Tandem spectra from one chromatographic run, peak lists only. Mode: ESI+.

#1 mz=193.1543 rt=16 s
strong (>30%): 118.0862 149.0705
medium (5-30%): 93.0579 120.0441
weak (<5%): 58.0685 76.0764 94.0657 110.0607 119.0896 134.0469 150.0723

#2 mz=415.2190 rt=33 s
strong (>30%): 141.1018 169.0961 169.1318 197.1266 213.1229 247.1286 344.1803
medium (5-30%): 70.0671 84.0824 102.0561 116.0731 129.1004 130.0506 142.1040 148.0621 155.0816 159.1151 170.1041 170.1374 173.0874 187.1080 201.0911 203.0988 214.1260 230.1185 231.0957 268.1658 269.1713 326.1754 415.2184

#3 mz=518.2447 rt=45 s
strong (>30%): 231.0965 259.0919
medium (5-30%): 102.0575 143.1165 161.0911 171.1127 195.0763 213.0847 232.0983 241.0820 260.0948 260.1608 312.1588 340.1517 358.1631
weak (<5%): 72.0825 129.1003 167.0806 172.1166 201.1241 233.1030 242.0874 341.1531 359.1667

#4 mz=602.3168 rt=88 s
strong (>30%): 244.0926 357.1766
medium (5-30%): 130.0486 133.0612 147.0762 216.0995 227.0668 245.0960 246.1456 358.1804 456.2483
weak (<5%): 129.0645 185.1647 199.0721 209.0558 213.1571 226.0848 246.1025 247.1469 312.1532 340.1472 359.2275

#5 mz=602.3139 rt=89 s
strong (>30%): 244.0922 357.1769
medium (5-30%): 133.0596 147.0764 216.0968 227.0654 245.0966 246.1439 358.1799 456.2450
weak (<5%): 88.0409 130.0517 148.0735 209.0592 213.1597 229.1163 247.1496 312.1559 340.1486

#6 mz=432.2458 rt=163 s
strong (>30%): 202.0825
medium (5-30%): 60.0477 115.0491 141.1019 157.0602 167.0429 169.0993 173.1280 174.0876 185.0572 186.1218 203.0838 256.1288
weak (<5%): 186.0571 213.0822 225.0993 257.1336

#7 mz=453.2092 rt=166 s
strong (>30%): 120.0810 177.1018 255.1440 343.2090
medium (5-30%): 121.0832 158.0914 169.0957 173.0573 175.1186 178.1049 191.1206 205.0976 212.1404 244.0933 272.1699 288.0816 359.1239
weak (<5%): 127.0502 129.0665 140.0829 141.0643 145.0577 159.0949 185.1027 203.0655 206.1015 231.0614 256.1422 270.1069 273.1770 326.1871 344.2114 384.1434 430.1511

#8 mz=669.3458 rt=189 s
strong (>30%): 215.1388 227.1027 441.2337 622.0299
medium (5-30%): 199.1072 201.1237 216.1411 229.1180 259.1039 314.1702 326.1665 442.2370 455.2125 623.0420
weak (<5%): 70.0671 116.0707 169.1337 181.0928 209.0924 215.0839 217.1172 228.1076 230.1116 315.1750 324.1541 330.1715 344.1814 358.1707 423.2216 424.2289 427.2200 441.1516 456.2169 539.9998 556.2798 570.2770

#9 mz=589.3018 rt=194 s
strong (>30%): 203.0845 217.1189 274.1231
medium (5-30%): 70.0668 104.0554 129.1013 143.1156 175.0891 176.0944 199.1082 204.0858 215.1374 218.1180 229.1191 246.1280 275.1250 333.1588 345.1946 373.1929
weak (<5%): 166.0862 183.1090 205.0806 219.1241 244.1293 259.0919 277.1180 374.1937

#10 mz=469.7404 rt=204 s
strong (>30%): 110.0717 279.1334 292.1406 294.1195 335.1824 363.1784
medium (5-30%): 70.0668 120.0812 138.0663 157.0968 167.0857 181.1078 182.0825 185.0932 195.0862 209.1034 264.1444 266.1247 280.1364 293.1417 304.1765 322.1874 336.1833 364.1793 366.1646 379.2087 448.2656 460.2304
weak (<5%): 86.0973 129.1017 136.0758 205.0747 265.1486 295.1220 407.2040 432.2361

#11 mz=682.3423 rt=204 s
strong (>30%): 509.3095 606.3618 607.3644
medium (5-30%): 102.0558 126.0538 130.0487 159.0746 187.0710 195.1123 201.0865 241.0809 244.1667 259.0917 266.1484 270.1033 298.1053 312.1211 314.1721 316.1116 317.1156 330.1314 335.2048 363.2018 387.1534 407.2303 409.1378 412.2566 417.1683 427.1457 445.1568 498.1789 510.3144 516.1844 608.3703 611.2659 629.2821

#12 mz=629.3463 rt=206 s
strong (>30%): 215.1381
medium (5-30%): 70.0687 129.1026 141.1014 169.0986 185.1285 216.1431 226.1542 266.1493 314.1677 394.2483 482.2226 486.7622 562.3405 579.2789 580.2717 629.3420
weak (<5%): 104.0529 120.0808 187.0708 195.1156 229.1167 297.1815 314.1366 340.1584 383.2317 385.1629 446.2393

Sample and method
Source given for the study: food metagenome
MS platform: maXis
Run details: material: langostino; method: dilution 5x
Study: GFOP - subsets - Qemistree
